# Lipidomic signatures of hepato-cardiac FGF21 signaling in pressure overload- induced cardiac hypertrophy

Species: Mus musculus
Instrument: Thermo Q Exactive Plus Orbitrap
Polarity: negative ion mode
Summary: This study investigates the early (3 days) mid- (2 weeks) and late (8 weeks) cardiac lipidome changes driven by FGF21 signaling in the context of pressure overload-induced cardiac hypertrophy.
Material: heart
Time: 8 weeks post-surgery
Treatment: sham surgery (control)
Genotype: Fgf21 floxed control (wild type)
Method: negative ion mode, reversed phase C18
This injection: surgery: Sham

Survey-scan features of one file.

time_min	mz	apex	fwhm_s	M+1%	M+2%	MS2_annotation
6.89	786.5299	5.5e5	13	52	-	C42H78NO10P [M-H]-
6.90	161.8844	4.0e5	34	-	-
6.92	764.5443	7.8e5	6	48	12
6.96	836.5819	1.2e7	9	51	14	C47H83NO9P-
6.97	776.5242	8.3e5	9	43	12
6.97	159.8926	5.3e5	28	-	-
7.00	764.5248	1.5e7	9	48	12	PE 38:5, C43H76NO8P [M-H]-
7.00	156.8935	4.9e5	20	-	-
7.00	172.0967	4.1e5	82	-	-
7.03	200.8580	5.6e5	7	-	-
7.04	878.5927	7.2e5	9	50	13	PC 40:6, C48H84NO8P [M+HCOO]-
7.06	887.5665	1.7e6	9	50	16	PI 38:3, C47H85O13P [M-H]-
7.08	852.5766	3.7e6	11	53	12	PC 38:5, C46H82NO8P [M+HCOO]-
7.08	862.5974	1.3e6	9	57	18
7.10	790.5400	1.4e6	10	47	-	PE 40:6, C45H78NO8P [M-H]-
7.13	714.5086	4.3e6	8	43	13
7.13	790.5609	4.1e5	16	-	-
7.14	810.5659	3.0e6	10	45	15	C44H80NO7P [M+HCOO]-
7.15	924.3943	2.2e6	9	46	44
7.15	921.3946	1.5e6	9	-	-
7.15	862.4338	6.3e5	9	57	17
7.17	746.5140	1.3e8	9	48	12
7.17	846.4385	9.5e6	9	57	19
7.17	922.3945	1.6e6	9	84	-
7.17	844.4439	5.1e5	9	45	-
7.18	1494.0329	2.7e6	7	88	47
7.18	918.3953	1.0e6	10	59	65
7.21	895.4425	5.9e5	13	-	-
7.29	776.5240	1.2e7	8	47	12	PE 39:6, C44H76NO8P [M-H]-
7.29	824.5454	8.3e5	11	65	-
7.29	876.4494	4.1e5	9	66	25
7.31	840.5764	1.7e6	10	55	14
7.31	156.8935	4.1e5	8	-	-
7.33	180.8584	5.9e5	25	-	-
7.34	740.5246	3.4e6	9	45	13
7.34	174.8597	4.2e5	23	-	-
7.36	772.5296	6.8e7	9	50	14
7.36	872.4546	3.2e6	8	55	19
7.36	325.1847	1.4e6	99	-	-
7.36	745.6111	7.6e5	25	-	-
7.36	950.4098	7.4e5	8	50	47
7.36	921.4586	6.0e5	12	52	22
7.36	159.8926	5.5e5	7	-	-
7.37	802.5400	6.4e5	11	-	-	C46H77NO8P-
7.37	948.4097	6.1e5	8	84	-
7.37	947.4102	5.2e5	8	-	-
7.37	177.8588	4.8e5	23	-	-
7.37	944.4108	4.1e5	8	62	62
7.40	178.8576	4.1e5	23	-	-
7.43	866.5927	4.6e5	9	43	15	PC 39:5, C47H84NO8P [M+HCOO]-
7.43	812.5460	4.0e5	15	-	-
7.47	859.5881	5.1e5	63	-	-
7.49	158.9742	1.8e6	111	4	-
7.49	156.8936	5.5e5	17	-	-
7.50	200.8580	1.5e6	23	-	-
7.50	246.8236	7.1e5	26	-	-
7.50	244.8228	5.1e5	23	-	-
7.50	199.8502	4.3e5	13	-	-
7.50	336.8562	4.1e5	24	-	-
7.52	242.9056	6.3e5	14	-	-
7.52	243.8239	5.6e5	24	8	55
7.53	748.5298	3.9e6	9	49	11	C43H76NO7P [M-H]-
7.53	786.5663	1.6e6	11	48	14	C43H81NO9P-
7.53	812.5823	1.0e6	12	53	13
7.53	240.8249	4.7e5	24	-	-
7.56	761.5347	5.2e5	10	41	12	PG 35:1, C41H79O10P [M-H]-
7.57	244.8970	4.1e5	9	-	-
7.59	243.8992	7.0e5	10	-	-
7.60	764.5246	3.4e6	13	44	-	PE 38:5, C43H76NO8P [M-H]-
7.61	838.5977	2.1e6	7	53	14
7.61	816.5772	1.7e6	7	41	12
7.61	848.5820	1.2e6	7	46	12
7.63	187.8877	4.5e5	55	-	-
7.65	798.5451	4.0e5	12	68	-	C47H78NO7P [M-H]-
7.66	774.5458	8.9e5	11	48	14
7.70	832.5508	1.5e6	13	46	16
7.70	198.9408	4.2e5	53	-	-
7.71	854.5925	8.3e5	9	47	14
7.71	202.9388	4.4e5	54	-	-
7.71	201.9399	4.3e5	21	-	-
7.73	204.9395	7.3e5	37	-	-
7.74	164.8942	5.1e5	53	-	-
7.76	162.8921	1.3e6	57	-	-
7.76	190.8873	1.2e6	27	-	-
7.76	159.8926	8.6e5	53	-	-
7.76	156.8934	8.6e5	9	-	-
7.76	161.8843	6.4e5	34	-	-
7.76	184.8887	5.2e5	53	-	-
7.76	161.8928	4.9e5	58	-	-
7.76	159.8836	4.2e5	59	-	-
7.77	878.5922	1.7e8	9	53	17	PC 40:6, C48H84NO8P [M+HCOO]-
7.77	818.5715	1.8e6	8	49	18	C47H82NO8P [M-H]-
7.77	160.8914	1.0e6	28	-	-
7.77	188.8866	6.1e5	55	-	-
7.77	158.8918	5.1e5	53	-	-
7.77	222.8775	4.7e5	26	-	-
7.77	868.5644	4.5e5	11	61	42
7.77	189.8879	4.4e5	25	-	-
7.77	158.8848	4.0e5	53	-	-
7.78	722.5134	2.0e7	8	44	11
7.78	775.5974	4.5e6	10	-	-	SM 36:1;O2, C41H83N2O6P [M+HCOO]-
7.80	788.5812	5.3e5	11	55	19
7.82	776.6007	2.0e6	10	28	-
7.82	201.9399	4.5e5	33	-	-
7.85	790.5395	2.3e6	10	53	16
7.87	904.6083	7.4e5	10	62	-
7.88	748.5292	1.2e7	9	49	12	C43H76NO7P [M-H]-
7.88	752.5237	1.4e6	6	55	14
7.88	761.5324	5.1e5	11	34	-
7.92	760.5291	9.2e5	11	-	-
7.93	834.7647	5.6e5	12	68	26
7.96	156.8935	5.4e5	5	-	-
7.97	778.5614	2.0e7	11	43	11
8.02	158.0809	4.1e5	22	-	-
8.03	161.8843	4.3e5	6	-	-
8.04	190.8873	6.8e5	6	-	-
8.08	156.8936	5.8e5	7	-	-
8.08	187.8877	4.3e5	22	-	-
8.09	774.5453	2.0e6	9	52	13	C45H78NO7P [M-H]-
8.09	204.9395	6.0e5	7	-	-
8.12	161.8843	4.5e5	8	-	-
8.16	698.5137	3.2e6	9	44	10	C39H74NO7P [M-H]-
8.17	801.6140	2.4e6	9	52	12	SM 38:2;O2, C43H85N2O6P [M+HCOO]-
8.18	804.5772	3.8e7	14	47	13
8.18	190.8873	6.5e5	7	-	-
8.18	204.9395	5.4e5	10	-	-
8.22	807.5857	8.5e5	14	20	-
8.22	156.8936	5.3e5	10	-	-
8.25	750.5452	7.9e5	9	46	16	C43H77NO7P-
8.25	190.8873	5.8e5	7	-	-
8.27	760.5294	6.1e6	8	45	11
8.32	582.5107	1.4e6	7	43	9
8.36	180.8584	4.8e5	9	-	-
8.39	724.5292	7.5e5	17	53	-	C41H76NO7P [M-H]-
8.41	964.4187	6.1e5	13	-	-
8.42	854.5919	3.8e7	10	52	15	PC 38:4, C46H84NO8P [M+HCOO]-
8.43	888.4711	4.4e5	12	-	-
8.46	890.4648	8.1e6	11	59	18
8.46	962.4205	9.5e5	13	51	-
8.47	790.5399	2.4e8	10	49	13	C45H78NO8P [M-H]-
8.47	968.4200	2.0e6	12	52	41
8.47	966.4203	1.5e6	13	92	-
8.47	965.4206	1.3e6	13	-	-
8.49	906.4604	5.4e5	13	58	-
8.54	816.5554	2.7e6	6	46	14
8.54	788.5455	5.1e5	13	60	-
8.56	880.6081	7.1e6	12	52	15
8.58	939.4697	4.1e5	25	-	-
8.61	749.5330	7.6e5	14	30	-
8.68	748.5294	1.4e6	13	-	-
8.68	775.5504	1.0e6	12	43	13	PG 36:1, C42H81O10P [M-H]-
8.68	200.8580	5.2e5	8	-	-
8.76	862.5977	2.8e6	10	57	15	C48H84NO7P [M+HCOO]-
8.76	204.9396	5.0e5	26	-	-
8.80	160.8915	6.0e5	30	-	-
8.80	158.0810	4.6e5	257	-	-
8.82	830.5932	2.4e7	12	50	13	PC 36:2, C44H84NO8P [M+HCOO]-
8.82	162.8922	8.5e5	34	-	-
8.82	159.8926	5.6e5	29	-	-
8.82	156.8936	5.4e5	17	-	-
8.84	716.5246	1.5e6	15	43	-	PE 34:1, C39H76NO8P [M-H]-
8.86	156.8936	5.2e5	17	-	-
8.86	187.8878	4.2e5	63	-	-
8.86	164.8943	4.0e5	30	-	-
8.95	736.5298	6.0e5	8	44	15
9.01	892.6083	2.0e6	13	57	18	C50H87NO10P-
9.03	915.4695	5.5e5	15	64	-
9.06	944.4207	7.3e5	8	-	-
9.07	766.5403	6.3e7	10	48	13
9.07	866.4651	2.9e6	8	55	18
9.07	200.8580	9.2e5	11	-	-
9.07	180.8584	6.7e5	13	-	-
9.07	941.4208	5.5e5	7	-	-
9.07	790.6165	4.8e5	14	25	-
9.07	178.8577	4.6e5	12	-	-
9.07	177.8588	4.4e5	13	-	-
9.07	938.4217	4.1e5	7	49	58
9.07	174.8598	4.0e5	12	-	-
9.10	942.4205	5.3e5	8	83	-
9.12	789.6133	9.0e5	16	-	-	SM 37:1;O2, C42H85N2O6P [M+HCOO]-
9.19	792.5561	8.3e6	9	50	12
9.19	336.8563	4.7e5	19	-	-
9.25	804.5562	7.0e5	12	56	13
9.27	246.8237	8.1e5	18	-	-
9.27	199.8502	5.3e5	12	-	-
9.27	243.8240	5.1e5	20	-	-
9.27	240.8250	5.0e5	18	-	-
9.27	244.8229	5.0e5	21	-	-
9.28	244.8971	7.7e5	9	-	-
9.28	242.9057	6.7e5	15	-	-
9.28	160.8915	5.5e5	25	-	-
9.31	864.6138	1.3e6	10	50	16	C49H87NO9P-
9.31	243.8993	1.1e6	10	-	-
9.31	156.8936	5.0e5	27	-	-
9.31	245.8947	4.3e5	9	-	-
9.35	906.6245	6.2e5	10	54	17	PC 42:6, C50H88NO8P [M+HCOO]-
9.36	159.8926	5.7e5	31	-	-
9.37	788.5822	2.1e6	11	47	14
9.37	162.8922	8.1e5	25	-	-
9.38	818.5925	7.0e5	20	50	12
9.44	880.6084	3.5e6	11	54	15
9.46	742.5404	9.2e6	12	46	11
9.46	815.6293	5.2e5	13	48	17	SM 39:2;O2, C44H87N2O6P [M+HCOO]-
9.49	842.4653	4.3e5	9	57	-
9.49	177.8588	4.0e5	17	-	-
9.53	856.6078	1.2e6	15	51	16	PC 38:3, C46H86NO8P [M+HCOO]-
9.54	1027.8665	3.9e5	16	-	-
9.56	874.4701	7.3e6	8	59	20
9.56	952.4254	1.9e6	10	39	35
9.56	950.4256	1.3e6	9	78	-
9.56	949.4258	1.1e6	10	-	-
9.56	750.5446	1.0e6	11	45	11
9.56	745.6110	8.2e5	17	49	-
9.56	890.4648	5.3e5	9	64	24
9.57	774.5452	1.0e8	10	51	14
9.57	946.4260	9.1e5	9	39	61
9.57	764.5823	4.9e5	25	-	-	C41H83NO9P-
9.61	180.8584	6.0e5	17	-	-
9.62	596.5263	1.3e7	8	38	8
9.62	800.5605	3.6e6	10	53	16	C47H80NO7P [M-H]-
9.62	613.5163	1.2e6	9	36	9
9.62	923.4742	6.4e5	17	62	-
9.62	178.8577	4.1e5	10	-	-
9.64	158.9743	2.3e6	366	-	-
9.64	710.5038	7.0e5	8	44	11
9.69	804.5558	4.8e6	10	47	14
9.78	156.8936	5.6e5	56	-	-
9.78	204.9396	5.0e5	40	-	-
9.80	868.6086	8.1e5	13	55	15	PC 39:4, C47H86NO8P [M+HCOO]-
9.80	790.5980	6.6e5	22	-	-
9.90	242.9057	8.2e5	42	-	-
9.90	245.8946	8.0e5	32	-	-
9.90	245.8242	4.3e5	44	-	-
9.91	243.8993	2.0e6	31	-	-
9.91	244.8971	1.6e6	31	-	-
9.96	198.9035	6.2e5	33	-	-
9.97	199.8502	6.5e5	41	-	-
10.01	240.8250	6.4e5	44	-	-
10.01	161.8844	4.2e5	46	-	-
10.01	334.8556	4.1e5	44	-	-
10.02	776.5612	3.7e6	10	50	13
10.02	200.8580	1.9e6	44	-	-
10.02	243.8241	7.4e5	44	8	-
10.02	201.8582	4.6e5	44	-	-
10.11	244.8229	7.3e5	44	-	-
10.11	336.8563	5.9e5	44	-	-
10.15	792.5562	1.1e7	11	51	13	PE 40:5, C45H80NO8P [M-H]-
10.16	242.8233	4.3e5	44	-	-
10.18	700.5295	2.0e6	12	40	10	C39H76NO7P [M-H]-
10.20	768.5558	1.4e6	10	44	12	PE 38:3, C43H80NO8P [M-H]-
10.20	248.8257	4.1e5	44	-	-
10.25	246.8237	1.0e6	44	-	-
10.32	750.5455	1.5e7	11	47	12	C43H78NO7P [M-H]-
10.35	882.6242	1.1e6	12	57	16
10.36	190.8874	6.6e5	112	-	-
10.41	906.6244	8.5e5	14	54	15	PC 42:6, C50H88NO8P [M+HCOO]-
10.41	204.9396	5.4e5	8	-	-
10.43	776.5612	7.1e6	13	50	12	C45H80NO7P [M-H]-
10.43	780.5558	1.2e6	12	50	14
10.43	859.5885	7.3e5	26	66	-
10.48	803.6298	1.2e7	13	48	12	SM 38:1;O2, C43H87N2O6P [M+HCOO]-
10.56	816.6135	4.3e5	17	45	14
10.63	806.5930	4.1e6	14	46	12
10.63	245.8946	6.1e5	17	-	-
10.68	244.8970	8.5e5	15	-	-
10.70	243.8992	1.5e6	16	-	-
10.71	190.8874	6.6e5	30	-	-
10.71	243.8240	4.8e5	20	-	-
10.71	244.8229	4.3e5	19	-	-
10.73	156.8936	5.3e5	17	-	-
10.73	199.8502	4.4e5	18	-	-
10.82	726.5455	5.9e6	12	43	10	C41H78NO7P [M-H]-
10.86	156.8936	5.1e5	6	-	-
10.87	855.6606	1.5e6	12	52	16	SM 42:3;O2, C47H91N2O6P [M+HCOO]-
10.87	752.5608	6.8e5	13	47	14
10.95	832.6087	1.4e7	20	50	14
10.95	829.6455	2.7e6	12	50	14	SM 40:2;O2, C45H89N2O6P [M+HCOO]-
10.95	778.5767	6.7e5	13	-	-	C45H82NO7P [M-H]-
10.96	156.8936	5.6e5	5	-	-
10.99	788.5610	9.1e5	12	55	13
11.02	204.9396	5.5e5	119	-	-
11.08	794.5716	1.4e6	11	50	15	PE 40:4, C45H82NO8P [M-H]-
11.13	610.5421	8.4e5	9	38	11
11.16	818.5719	1.1e6	12	52	14	PE 42:6, C47H82NO8P [M-H]-
11.26	199.8502	6.7e5	20	-	-
11.38	718.5403	1.4e6	12	44	11
11.39	728.5612	6.1e5	12	44	-
11.40	858.6242	9.5e5	17	-	-	PC 38:2, C46H88NO8P [M+HCOO]-
11.40	184.8887	4.2e5	245	-	-
11.46	199.8502	6.7e5	6	-	-
11.46	859.6275	4.4e5	21	33	-
11.49	199.8502	6.6e5	12	-	-
11.50	776.5610	9.3e5	14	49	13	C45H80NO7P [M-H]-
11.67	636.5580	5.5e5	10	41	9
11.72	160.8915	6.2e5	130	-	-
11.73	199.8502	7.0e5	6	-	-
11.74	744.5561	3.4e6	14	44	11
11.80	199.8502	6.3e5	4	-	-
11.82	187.8878	4.4e5	136	-	-
11.86	161.8844	4.7e5	129	-	-
11.94	199.8502	6.6e5	8	-	-
12.00	156.8936	6.0e5	61	-	-
12.00	843.6606	4.5e5	14	48	16	SM 41:2;O2, C46H91N2O6P [M+HCOO]-
12.02	794.5715	4.2e5	12	-	-	C45H82NO8P [M-H]-
12.09	817.6453	4.7e6	14	51	13	SM 39:1;O2, C44H89N2O6P [M+HCOO]-
12.11	188.8866	4.9e5	212	-	-
12.12	190.8874	7.3e5	99	-	-
12.16	161.8928	4.0e5	162	-	-
12.17	187.8878	4.7e5	39	-	-
12.26	199.8502	7.0e5	6	-	-
12.30	199.8502	6.3e5	2	-	-
12.31	156.8936	6.1e5	36	-	-
12.34	199.8502	6.4e5	4	-	-
12.35	159.8927	6.2e5	212	-	-
12.39	162.8922	9.1e5	213	-	-
12.40	199.8502	6.2e5	4	-	-
12.48	199.8502	6.7e5	18	-	-
12.51	240.8251	6.6e5	123	-	-
12.55	828.5924	1.3e6	13	58	16
12.55	244.8229	7.5e5	124	-	-
12.57	201.8582	4.9e5	117	-	-
12.58	778.5766	8.6e5	14	53	16	C45H82NO7P [M-H]-
12.59	802.5769	1.3e7	15	52	13	C47H82NO7P [M-H]-
12.61	190.8874	6.1e5	4	-	-
12.61	245.8242	4.4e5	123	-	-
12.62	204.9396	5.4e5	9	-	-
12.62	859.5884	4.6e5	18	71	21
12.65	843.6606	7.9e5	17	56	16	SM 41:2;O2, C46H91N2O6P [M+HCOO]-
12.66	246.8236	1.2e6	123	-	-
12.66	334.8556	4.5e5	114	-	-
12.66	333.8567	3.9e5	120	-	-
12.67	200.8580	2.1e6	124	-	-
12.70	161.8844	4.4e5	38	-	-
12.73	242.8234	4.3e5	122	-	-
12.79	160.8915	6.5e5	87	-	-
12.79	258.9008	3.9e5	115	-	-
12.84	199.8502	6.9e5	9	-	-
12.84	187.8878	4.4e5	32	-	-
12.85	243.8241	7.8e5	124	-	-
12.85	336.8563	6.3e5	119	-	-
12.86	190.8874	7.0e5	20	-	-
12.88	161.8928	3.9e5	37	-	-
12.90	156.8936	5.8e5	35	-	-
12.91	242.9057	1.0e6	119	-	-
12.92	248.8256	4.4e5	121	-	-
12.96	217.8776	6.1e5	28	-	-
13.00	244.8970	4.6e6	16	-	-
13.00	198.9034	1.8e6	16	-	-
13.02	702.5452	9.0e5	6	43	11
13.02	247.8922	4.9e5	13	-	-
13.04	243.8993	9.2e6	13	-	-
13.04	245.8946	3.4e6	13	-	-
13.06	780.5923	7.2e5	5	46	12
13.12	728.5610	3.3e6	5	40	11
13.12	650.5737	1.1e6	4	43	-
13.16	857.6761	2.7e7	6	52	15	SM 42:2;O2, C47H93N2O6P [M+HCOO]-
13.16	778.5766	1.1e7	4	50	14	C45H82NO7P [M-H]-
13.16	874.6663	1.2e6	4	50	12
13.16	609.5579	6.6e5	13	35	-
13.16	158.0810	6.2e5	20	-	-
13.16	581.5268	5.6e5	14	42	-
13.19	804.5925	2.2e6	11	55	17
13.19	762.6008	1.7e6	7	49	12
13.19	859.5880	1.4e6	8	59	22
13.19	729.6160	8.6e5	9	54	16
13.19	725.6421	6.9e5	6	47	-
13.19	839.6194	4.5e5	6	55	21
13.21	831.6608	5.1e7	5	52	14
13.21	848.6504	1.5e6	6	50	14
13.21	745.6109	1.5e6	7	41	24
13.21	843.5930	8.2e5	12	58	19
13.21	742.6321	6.1e5	6	41	-
13.21	945.6377	5.8e5	6	61	-
13.21	821.6319	5.1e5	6	60	36
13.21	771.6288	4.5e5	5	63	28
13.21	1027.8669	4.2e5	9	69	25
13.21	772.6442	4.0e5	4	32	-
13.23	158.0810	7.8e5	48	-	-
13.24	834.6243	9.5e5	7	53	20
13.24	730.5766	6.2e5	5	51	-	C41H82NO7P [M-H]-
13.27	860.6395	2.4e6	7	49	15	PC 38:1, C46H90NO8P [M+HCOO]-
13.28	200.8580	6.4e5	4	-	-
13.29	754.5765	5.9e6	4	47	12
13.29	780.5922	2.3e6	4	48	12
13.29	806.6083	7.0e5	5	48	-
13.32	1187.7524	4.3e5	7	71	33
13.37	638.5739	7.4e6	4	43	9
13.37	655.5639	2.2e6	4	43	-
13.37	752.5511	4.8e5	4	-	-
13.39	746.5718	9.9e5	4	42	8
13.41	772.5872	2.5e6	4	48	11	PE 38:1, C43H84NO8P [M-H]-
13.41	756.5923	9.2e5	4	43	12
13.42	854.6739	5.2e5	3	48	-
13.42	804.5933	4.1e5	4	48	-
13.44	690.6051	2.3e6	4	45	-	C43H80NO5-
13.44	828.6584	1.4e6	4	43	-
13.44	859.6927	8.9e5	4	53	11
13.44	707.5953	8.8e5	4	41	-
13.44	845.6482	5.0e5	4	46	-
13.48	664.5898	6.3e6	4	41	10	C41H78NO5-
